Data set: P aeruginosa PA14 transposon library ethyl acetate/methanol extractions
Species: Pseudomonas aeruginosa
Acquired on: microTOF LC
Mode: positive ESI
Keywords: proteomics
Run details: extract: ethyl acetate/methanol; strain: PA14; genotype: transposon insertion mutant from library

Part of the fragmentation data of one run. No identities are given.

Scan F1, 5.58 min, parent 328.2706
328.2670 | 1.00,
326.2510 | 0.69,
184.0767 | 0.40,
185.0824 | 0.28,
172.0767 | 0.26,
159.0764 | 0.24,
162.1301 | 0.18,
137.1387 | 0.17,
174.0870 | 0.15,
305.1249 | 0.13

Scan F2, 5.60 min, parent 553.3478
357.1890 | 1.00,
407.2784 | 0.86,
211.1323 | 0.52,
408.2817 | 0.17,
358.1960 | 0.13,
409.2899 | 0.08,
187.0576 | 0.08,
169.0502 | 0.04

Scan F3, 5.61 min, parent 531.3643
153.1262 | 1.00,
161.1354 | 0.47,
135.1161 | 0.37,
179.1407 | 0.29,
171.1357 | 0.24,
95.0861 | 0.22,
107.0913 | 0.18,
137.1305 | 0.16,
133.1017 | 0.14,
181.1579 | 0.11

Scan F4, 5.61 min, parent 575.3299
379.1712 | 1.00,
104.9917 | 0.15,
407.2037 | 0.13,
233.1132 | 0.10,
215.0983 | 0.10,
380.1626 | 0.09,
234.1265 | 0.09,
381.1816 | 0.06,
251.0917 | 0.06,
287.1694 | 0.05

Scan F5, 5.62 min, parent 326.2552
326.2515 | 1.00,
185.0818 | 0.33,
184.0779 | 0.25,
159.0675 | 0.20,
172.0753 | 0.18,
186.0893 | 0.10,
190.0372 | 0.09,
160.0749 | 0.08,
116.9863 | 0.05,
298.2160 | 0.05

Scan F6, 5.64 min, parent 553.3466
357.1866 | 1.00,
211.1303 | 0.69,
407.2768 | 0.65,
409.2943 | 0.38,
408.2788 | 0.25,
383.1961 | 0.23,
239.1631 | 0.19,
385.2207 | 0.12,
358.1979 | 0.11,
410.2978 | 0.09

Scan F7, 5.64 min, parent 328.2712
326.2497 | 1.00,
172.0727 | 0.56,
159.0714 | 0.40,
184.0773 | 0.27,
227.0890 | 0.16,
185.0820 | 0.15,
308.1822 | 0.13,
289.1273 | 0.11,
326.3810 | 0.11,
253.1255 | 0.11

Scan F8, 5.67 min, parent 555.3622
555.3560 | 1.00,
409.2912 | 0.86,
357.1875 | 0.55,
211.1328 | 0.43,
385.2156 | 0.23,
239.1593 | 0.22,
553.3423 | 0.21,
358.1912 | 0.17,
313.1035 | 0.07,
187.0595 | 0.06

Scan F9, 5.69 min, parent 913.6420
555.3541 | 1.00,
556.3493 | 0.25,
409.2970 | 0.11,
357.1853 | 0.08,
410.2947 | 0.08,
385.2259 | 0.07,
553.3406 | 0.07,
379.1666 | 0.06,
557.3625 | 0.06,
411.3100 | 0.04

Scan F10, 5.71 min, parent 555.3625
409.2947 | 1.00,
357.1877 | 0.70,
211.1311 | 0.48,
410.2948 | 0.23,
385.2191 | 0.21,
239.1627 | 0.13,
313.0994 | 0.10,
169.0471 | 0.09,
553.3404 | 0.08,
187.0576 | 0.07

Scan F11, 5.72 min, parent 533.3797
153.1283 | 1.00,
163.1500 | 0.67,
181.1586 | 0.55,
199.1681 | 0.35,
171.1395 | 0.35,
154.1330 | 0.19,
182.1596 | 0.19,
97.1010 | 0.11,
164.1551 | 0.10,
135.1136 | 0.08

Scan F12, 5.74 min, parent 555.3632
409.2932 | 1.00,
357.1869 | 0.78,
211.1309 | 0.61,
187.0590 | 0.22,
385.2200 | 0.20,
239.1602 | 0.19,
410.2908 | 0.17,
358.1953 | 0.16,
169.0463 | 0.12,
386.2227 | 0.07

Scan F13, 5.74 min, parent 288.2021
288.2021 | 1.00,
175.0613 | 0.81,
286.1790 | 0.47,
186.0555 | 0.32,
147.0694 | 0.27,
176.0601 | 0.18,
230.1154 | 0.12,
188.0709 | 0.11,
200.0691 | 0.11,
198.0853 | 0.10

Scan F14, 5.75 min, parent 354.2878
172.0767 | 1.00,
159.0665 | 0.42,
352.2698 | 0.25,
93.0102 | 0.20,
160.0666 | 0.15,
187.1047 | 0.14,
186.0818 | 0.13,
242.1725 | 0.11,
173.0788 | 0.09,
185.0863 | 0.09

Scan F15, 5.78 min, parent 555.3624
409.2941 | 1.00,
357.1886 | 0.69,
211.1310 | 0.44,
385.2153 | 0.31,
410.2964 | 0.22,
239.1626 | 0.20,
187.0553 | 0.14,
386.2300 | 0.09,
283.2614 | 0.08,
411.2032 | 0.06

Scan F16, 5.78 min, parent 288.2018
286.1791 | 1.00,
175.0616 | 0.95,
186.0563 | 0.55,
176.0708 | 0.39,
174.0554 | 0.27,
146.0592 | 0.21,
188.0672 | 0.19,
159.0631 | 0.14,
215.0913 | 0.13,
256.1570 | 0.13

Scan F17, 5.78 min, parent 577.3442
379.1697 | 1.00,
233.1165 | 0.20,
407.2096 | 0.15,
104.9931 | 0.11,
380.1806 | 0.11,
359.9419 | 0.08,
408.2646 | 0.08,
181.0426 | 0.07,
215.0913 | 0.07,
283.1971 | 0.06

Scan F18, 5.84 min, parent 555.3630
409.2916 | 1.00,
357.1885 | 0.98,
211.1320 | 0.58,
385.2224 | 0.28,
410.2949 | 0.19,
239.1615 | 0.18,
358.1906 | 0.14,
187.0601 | 0.08,
212.1323 | 0.07,
340.3206 | 0.07

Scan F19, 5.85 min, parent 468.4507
368.3523 | 1.00,
311.2959 | 0.38,
468.4482 | 0.15,
328.3222 | 0.15,
369.3470 | 0.14,
312.2903 | 0.12,
394.3651 | 0.05,
313.2953 | 0.05,
84.0826 | 0.05,
466.1581 | 0.05

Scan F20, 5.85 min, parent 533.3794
153.1279 | 1.00,
181.1587 | 0.82,
199.1706 | 0.79,
163.1483 | 0.65,
171.1397 | 0.41,
135.1168 | 0.31,
107.0847 | 0.20,
182.1640 | 0.13,
97.0629 | 0.12,
95.0871 | 0.11

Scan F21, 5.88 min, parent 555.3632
409.2917 | 1.00,
211.1293 | 0.98,
357.1872 | 0.82,
239.1564 | 0.26,
340.3247 | 0.24,
410.2910 | 0.23,
385.2182 | 0.17,
187.0575 | 0.13,
323.2331 | 0.12,
212.1283 | 0.11

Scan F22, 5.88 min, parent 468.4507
368.3529 | 1.00,
311.2961 | 0.47,
328.3303 | 0.25,
369.3595 | 0.22,
102.0931 | 0.18,
312.2994 | 0.11,
329.3210 | 0.09,
175.0631 | 0.07,
436.1980 | 0.07,
263.8443 | 0.06

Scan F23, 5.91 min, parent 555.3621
409.2916 | 1.00,
357.1920 | 0.47,
211.1303 | 0.46,
239.1599 | 0.32,
268.1797 | 0.24,
410.2993 | 0.23,
538.3628 | 0.20,
537.3351 | 0.19,
358.1966 | 0.19,
287.1687 | 0.18

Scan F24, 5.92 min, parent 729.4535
315.1044 | 1.00,
437.3195 | 0.44,
531.2794 | 0.26,
532.2725 | 0.16,
583.3882 | 0.15,
169.0519 | 0.14,
239.1628 | 0.13,
158.9635 | 0.10,
385.2247 | 0.07,
239.2547 | 0.07

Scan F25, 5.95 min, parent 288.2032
175.0617 | 1.00,
186.0551 | 0.98,
188.0743 | 0.78,
286.1780 | 0.65,
159.0668 | 0.38,
147.0712 | 0.24,
146.0578 | 0.22,
189.0772 | 0.19,
202.0763 | 0.17,
200.0607 | 0.17

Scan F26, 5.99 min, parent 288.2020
175.0643 | 1.00,
286.1798 | 0.53,
186.0588 | 0.43,
176.0682 | 0.29,
188.0737 | 0.23,
189.0809 | 0.21,
147.0700 | 0.17,
201.0988 | 0.15,
159.0646 | 0.13,
174.0583 | 0.13

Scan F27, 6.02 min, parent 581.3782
357.1864 | 1.00,
435.3062 | 0.60,
288.1961 | 0.37,
385.2133 | 0.34,
239.1635 | 0.33,
211.1375 | 0.29,
519.2678 | 0.28,
265.1785 | 0.27,
169.0468 | 0.24,
187.0561 | 0.24

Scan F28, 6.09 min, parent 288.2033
175.0614 | 1.00,
186.0574 | 0.66,
286.1807 | 0.59,
188.0601 | 0.21,
159.0681 | 0.20,
146.0618 | 0.20,
176.0703 | 0.20,
174.0527 | 0.16,
158.0647 | 0.15,
160.0804 | 0.15

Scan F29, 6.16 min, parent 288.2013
186.0564 | 1.00,
286.1792 | 0.85,
175.0621 | 0.84,
188.0686 | 0.31,
172.0824 | 0.19,
163.0645 | 0.17,
202.0848 | 0.16,
146.0571 | 0.15,
144.0917 | 0.14,
187.0504 | 0.14

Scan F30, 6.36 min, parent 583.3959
368.3528 | 1.00,
385.2215 | 0.78,
437.3247 | 0.65,
239.1618 | 0.49,
286.1897 | 0.36,
369.3570 | 0.26,
311.2991 | 0.24,
386.2208 | 0.24,
438.3329 | 0.24,
357.1898 | 0.23

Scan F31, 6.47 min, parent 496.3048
396.3752 | 1.00,
329.1401 | 0.74,
340.3163 | 0.74,
356.3719 | 0.72,
419.2343 | 0.65,
328.2387 | 0.60,
458.1561 | 0.56,
226.9456 | 0.49,
385.2361 | 0.49,
111.1192 | 0.44

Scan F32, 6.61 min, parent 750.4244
709.3802 | 1.00,
710.3828 | 0.28,
712.3796 | 0.20,
711.3853 | 0.13,
97.0986 | 0.10,
226.9445 | 0.08,
331.1305 | 0.08,
312.2119 | 0.08,
102.0915 | 0.07,
693.3440 | 0.06

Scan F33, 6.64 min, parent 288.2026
286.1840 | 1.00,
186.0565 | 0.71,
188.0699 | 0.46,
175.0636 | 0.42,
174.0530 | 0.22,
214.1203 | 0.19,
136.8251 | 0.18,
176.0707 | 0.18,
147.0525 | 0.17,
187.0713 | 0.16

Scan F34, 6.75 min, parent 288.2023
186.0597 | 1.00,
286.1817 | 0.81,
175.0605 | 0.44,
188.0703 | 0.25,
176.0613 | 0.22,
189.0806 | 0.20,
174.0530 | 0.19,
190.0811 | 0.16,
216.1022 | 0.16,
187.0574 | 0.15

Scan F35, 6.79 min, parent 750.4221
709.3798 | 1.00,
710.3773 | 0.44,
711.3792 | 0.32,
693.3391 | 0.17,
712.3694 | 0.16,
238.1814 | 0.11,
158.9667 | 0.11,
269.1097 | 0.10,
407.1573 | 0.09,
260.1612 | 0.09

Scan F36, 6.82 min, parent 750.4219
709.3766 | 1.00,
711.3777 | 0.32,
710.3773 | 0.31,
693.3416 | 0.11,
712.4011 | 0.11,
653.3262 | 0.09,
695.3116 | 0.07,
575.3936 | 0.07,
260.1606 | 0.06,
381.2906 | 0.06

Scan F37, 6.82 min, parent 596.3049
497.2749 | 1.00,
244.9770 | 0.58,
352.8888 | 0.43,
224.1109 | 0.42,
441.2135 | 0.38,
216.9174 | 0.35,
221.1341 | 0.35,
339.2781 | 0.33,
286.1807 | 0.32,
298.2147 | 0.32

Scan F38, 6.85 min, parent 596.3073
339.2999 | 1.00,
498.2810 | 0.88,
298.8427 | 0.84,
309.1224 | 0.72,
313.2688 | 0.68,
201.0796 | 0.60,
405.0884 | 0.54,
497.2859 | 0.50,
300.2438 | 0.48,
314.1975 | 0.42

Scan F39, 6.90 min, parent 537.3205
537.3134 | 1.00,
535.3245 | 0.09,
258.1825 | 0.08,
533.3848 | 0.08,
329.0932 | 0.07,
158.9717 | 0.07,
240.9539 | 0.05,
492.2770 | 0.05,
534.3810 | 0.05

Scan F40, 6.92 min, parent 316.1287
260.0584 | 1.00,
314.2091 | 0.83,
175.0628 | 0.43,
262.0621 | 0.27,
186.0556 | 0.19,
147.0746 | 0.17,
154.0214 | 0.17,
232.0630 | 0.17,
188.0665 | 0.15,
120.0950 | 0.13

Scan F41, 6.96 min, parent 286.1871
175.0623 | 1.00,
186.0544 | 0.91,
188.0706 | 0.24,
202.0844 | 0.22,
201.0708 | 0.18,
200.0694 | 0.17,
187.0561 | 0.16,
81.0708 | 0.13,
185.0784 | 0.12,
162.0564 | 0.12

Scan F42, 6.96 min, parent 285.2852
186.0565 | 1.00,
175.0633 | 0.63,
174.0583 | 0.50,
146.0591 | 0.47,
202.0935 | 0.40,
199.0721 | 0.27,
169.0518 | 0.26,
198.0845 | 0.23,
118.0639 | 0.22,
161.0518 | 0.22

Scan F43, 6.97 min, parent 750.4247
709.3832 | 1.00,
710.3840 | 0.54,
711.3834 | 0.43,
693.3476 | 0.10,
712.3794 | 0.08,
653.3250 | 0.07,
280.1691 | 0.06,
631.4283 | 0.06,
351.0717 | 0.06,
441.2958 | 0.06

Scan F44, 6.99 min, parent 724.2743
683.2315 | 1.00,
684.2371 | 0.39,
685.2332 | 0.29,
667.1982 | 0.19,
686.2336 | 0.09,
668.1993 | 0.07,
669.2028 | 0.06,
417.1048 | 0.05,
399.0792 | 0.05,
359.0441 | 0.05

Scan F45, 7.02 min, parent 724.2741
683.2336 | 1.00,
684.2383 | 0.26,
685.2357 | 0.23,
359.0462 | 0.13,
686.2291 | 0.10,
721.3610 | 0.09,
667.2012 | 0.09,
415.1014 | 0.06,
722.3673 | 0.06,
399.0909 | 0.05

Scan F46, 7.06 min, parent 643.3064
260.1655 | 1.00,
181.0853 | 0.52,
205.1954 | 0.50,
304.2115 | 0.50,
235.0478 | 0.48,
212.0914 | 0.47,
293.1407 | 0.47,
375.1552 | 0.42,
284.2598 | 0.41,
376.3167 | 0.41

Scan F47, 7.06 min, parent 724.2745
683.2336 | 1.00,
684.2351 | 0.36,
685.2336 | 0.30,
667.2015 | 0.11,
359.0499 | 0.09,
686.2363 | 0.07,
399.0866 | 0.06,
668.1976 | 0.05,
669.1985 | 0.05,
415.1117 | 0.05

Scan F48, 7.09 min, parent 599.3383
599.3293 | 1.00,
260.1644 | 0.14,
261.1733 | 0.05,
286.1848 | 0.02,
374.1449 | 0.02,
597.4651 | 0.02,
258.1568 | 0.02,
232.1415 | 0.02,
333.3284 | 0.02,
175.0640 | 0.02

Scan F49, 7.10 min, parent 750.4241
709.3828 | 1.00,
711.3776 | 0.62,
710.3856 | 0.48,
693.3531 | 0.15,
712.3810 | 0.15,
413.2646 | 0.09,
175.1230 | 0.08,
694.3511 | 0.08,
532.0129 | 0.07,
523.2280 | 0.05

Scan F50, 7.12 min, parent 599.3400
260.1833 | 1.00,
261.1716 | 0.62,
577.1271 | 0.62,
286.1774 | 0.56,
518.7910 | 0.44,
583.3148 | 0.41,
282.1801 | 0.40,
362.9359 | 0.39,
411.1693 | 0.39,
226.9461 | 0.35

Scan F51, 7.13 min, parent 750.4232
709.3839 | 1.00,
711.3856 | 0.39,
710.3923 | 0.34,
712.3847 | 0.17,
693.3593 | 0.10,
694.3600 | 0.08,
251.1632 | 0.05,
288.1924 | 0.05,
653.3368 | 0.04

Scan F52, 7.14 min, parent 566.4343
286.1833 | 1.00,
566.4272 | 0.31,
288.1941 | 0.24,
226.9497 | 0.21,
158.9644 | 0.17,
159.9706 | 0.10,
173.0795 | 0.09,
162.1060 | 0.08,
311.3026 | 0.08,
314.2110 | 0.08

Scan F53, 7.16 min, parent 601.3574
599.3260 | 1.00,
158.9637 | 0.07,
288.1927 | 0.06,
235.0538 | 0.04

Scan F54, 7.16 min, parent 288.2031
288.1989 | 1.00,
286.1828 | 0.95,
186.0573 | 0.78,
175.0616 | 0.63,
188.0728 | 0.40,
159.0664 | 0.14,
202.0938 | 0.13,
189.0753 | 0.09,
172.1158 | 0.07,
158.0649 | 0.06

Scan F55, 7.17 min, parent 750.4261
709.3866 | 1.00,
711.3851 | 0.40,
710.3898 | 0.25,
712.3849 | 0.12,
173.0833 | 0.07,
653.3245 | 0.06,
695.3474 | 0.06,
693.3536 | 0.06,
387.2146 | 0.05,
260.1693 | 0.04

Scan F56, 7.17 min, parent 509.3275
467.3147 | 1.00,
465.3241 | 0.73,
313.1823 | 0.68,
149.1313 | 0.61,
506.4648 | 0.59,
466.2818 | 0.49,
468.3349 | 0.49,
507.3054 | 0.32

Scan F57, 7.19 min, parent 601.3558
599.3273 | 1.00,
226.9618 | 0.15,
413.3307 | 0.11,
95.0874 | 0.10,
421.9150 | 0.10,
236.0820 | 0.09,
535.4204 | 0.09,
598.4683 | 0.09,
173.1046 | 0.08,
158.9644 | 0.08

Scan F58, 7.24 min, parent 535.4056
223.1283 | 1.00,
279.1582 | 0.56,
275.2625 | 0.37,
335.2512 | 0.37,
265.9515 | 0.33,
532.3508 | 0.29,
226.9457 | 0.27,
532.8613 | 0.25,
313.2867 | 0.24,
430.2825 | 0.24

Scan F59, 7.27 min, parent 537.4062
369.2112 | 1.00,
223.1361 | 0.77,
534.4718 | 0.65,
534.8427 | 0.65,
286.1651 | 0.56,
275.1876 | 0.48,
515.8886 | 0.46,
447.3040 | 0.44,
369.0564 | 0.42,
535.7960 | 0.42

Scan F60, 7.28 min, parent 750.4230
709.3779 | 1.00,
711.3826 | 0.27,
710.3924 | 0.26,
693.3468 | 0.14,
133.1150 | 0.08,
694.3723 | 0.07,
122.0940 | 0.07,
260.1668 | 0.07,
538.3812 | 0.07,
220.1688 | 0.07
